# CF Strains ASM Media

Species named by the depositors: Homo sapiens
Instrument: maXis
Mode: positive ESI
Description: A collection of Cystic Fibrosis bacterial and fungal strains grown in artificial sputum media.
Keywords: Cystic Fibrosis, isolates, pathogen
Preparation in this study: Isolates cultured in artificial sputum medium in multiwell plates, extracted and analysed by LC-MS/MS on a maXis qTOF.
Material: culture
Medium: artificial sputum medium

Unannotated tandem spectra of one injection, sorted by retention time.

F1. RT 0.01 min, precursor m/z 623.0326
      Mass Height [%]
=====================
  125.9973         26
  245.9408         16
  269.9421         26
  289.9438         22
  329.9699         17
  353.9626         18
  354.9319         15
  370.9561         10
  393.9755         35
  413.9732         26
  415.9695         33
  416.9540         22
  455.9962         11
  457.9772         14
  475.9925         14
  477.9884         25
  540.0046        100
  558.0091         31
  623.0362         50

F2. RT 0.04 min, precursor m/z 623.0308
      Mass Height [%]
=====================
  245.9440         11
  266.9849         19
  311.9519         11
  331.9500         12
  353.9602         13
  354.9059         14
  393.9700         22
  395.9769         10
  413.9745         23
  414.9802         20
  455.9873         25
  456.9829         13
  457.9910         11
  475.9947         25
  477.9969         29
  540.0062         77
  541.0099         13
  558.0136         19
  623.0317        100

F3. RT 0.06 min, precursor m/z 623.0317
      Mass Height [%]
=====================
  125.9952         18
  190.9849         18
  268.9930         17
  287.9435         14
  291.9297         16
  331.9591         22
  351.9647         17
  373.9655         14
  413.9782         24
  415.9755         42
  416.9633         14
  455.9857         19
  457.9612         14
  477.9913         35
  540.0030        100
  540.9937         21
  558.0168         23
  623.0322         58

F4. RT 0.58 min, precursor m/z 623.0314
      Mass Height [%]
=====================
  103.0065         20
  152.0588         39
  290.9287         19
  306.0793         38
  322.0571         17
  328.0616         20
  331.9584         20
  333.9563         17
  378.1750         21
  393.9676         21
  413.9810         42
  415.9767         14
  416.9646         30
  455.9855         43
  457.9767         18
  475.9932         43
  477.9901         38
  479.9967         23
  540.0016        100
  542.0206         26
  558.0085         43
  623.0328        100

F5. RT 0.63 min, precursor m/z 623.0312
      Mass Height [%]
=====================
  136.0641         32
  152.0589         17
  170.9660         17
  175.9005         19
  183.9551         18
  245.9364         17
  250.1454         21
  301.7326         19
  332.0677         27
  352.9464         19
  353.9507         12
  354.9442         15
  393.9690         16
  455.9912         28
  460.3174         19
  476.0017         13
  476.9991         14
  477.9985         66
  540.0048         49
  541.0056         19
  558.0111         27
  623.0308        100

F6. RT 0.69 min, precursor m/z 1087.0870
      Mass Height [%]
=====================
  120.0807          9
  166.0878         25
  275.0820         10
  290.0819          5
  306.0604          6
  316.1794          7
  340.1984          6
  922.0078        100
  923.0140         26
  924.0105          8

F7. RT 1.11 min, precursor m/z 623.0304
      Mass Height [%]
=====================
  155.0826         13
  241.9391         15
  243.9747         14
  254.9280         15
  277.1024         13
  289.9445         15
  290.0663         15
  333.9456         15
  352.0247         15
  352.9366         20
  393.9674         23
  413.9825         17
  415.9752         17
  475.9935         18
  476.9921         13
  477.0703         16
  477.9894         33
  540.0068         83
  540.0574         15
  541.0101         16
  558.0130         30
  623.0272        100

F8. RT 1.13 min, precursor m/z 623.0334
      Mass Height [%]
=====================
  106.0457         24
  146.9995         26
  248.9177         24
  267.9798         25
  269.9382         28
  309.9476         25
  329.9545         27
  331.9556         33
  351.9464         22
  392.9914         24
  407.1573         26
  413.9777         25
  415.9660         36
  457.9792         33
  475.9896         26
  477.9912         40
  478.9799         29
  540.0056         93
  540.9952         28
  558.0129         35
  604.0131         25
  623.0371        100

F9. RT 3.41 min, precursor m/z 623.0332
      Mass Height [%]
=====================
   99.9995         40
  136.0410         27
  141.1016         38
  155.0907         37
  156.0843         29
  169.0972         37
  197.1273         34
  268.1652         36
  273.1228         28
  277.1497         28
  304.1891         30
  320.1433         27
  323.1379         27
  341.1790         29
  413.9762         29
  462.7259         27
  477.9956         51
  540.0025        100
  540.9971         33
  541.0220         29
  558.0205         33
  623.0253         75

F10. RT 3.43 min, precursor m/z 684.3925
      Mass Height [%]
=====================
   86.1001         15
  116.0390         15
  173.0937         17
  187.1178         16
  211.1434         14
  213.0918         20
  213.1586         14
  230.1160        100
  231.1132         14
  243.1349         44
  245.1376         15
  284.1930         46
  326.1253         15
  336.1120         16
  337.1245         15
  342.1667         16
  356.2145         33
  357.2183         21
  379.1385         15
  392.6805         16
  681.3420         22
  682.3249         23

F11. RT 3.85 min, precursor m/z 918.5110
      Mass Height [%]
=====================
  136.0804         79
  191.1471         56
  234.8556         62
  277.0627         50
  286.1490         44
  341.1046         47
  377.0415        100
  399.0447         44
  427.2046         44
  428.2118         56
  495.2588         46
  543.2328         61
  544.9484         53
  557.3054         47
  586.2648         47
  638.3021         57
  706.3541         50
  769.4133         50
  870.1973         57
  885.0429         49
  900.0559         48
  918.5026        100

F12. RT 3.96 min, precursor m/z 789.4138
      Mass Height [%]
=====================
  120.0780         12
  141.1004         11
  169.1008         17
  240.1332         13
  286.1414         18
  316.1703         21
  329.1055         12
  360.1642         18
  385.2072         13
  417.1772         12
  428.1751         19
  433.2037         13
  434.2011         14
  474.2525         15
  528.2694         12
  601.2847         20
  603.3098         15
  621.3286         15
  658.3394         20
  715.3943         15
  772.4268         12
  789.4102        100
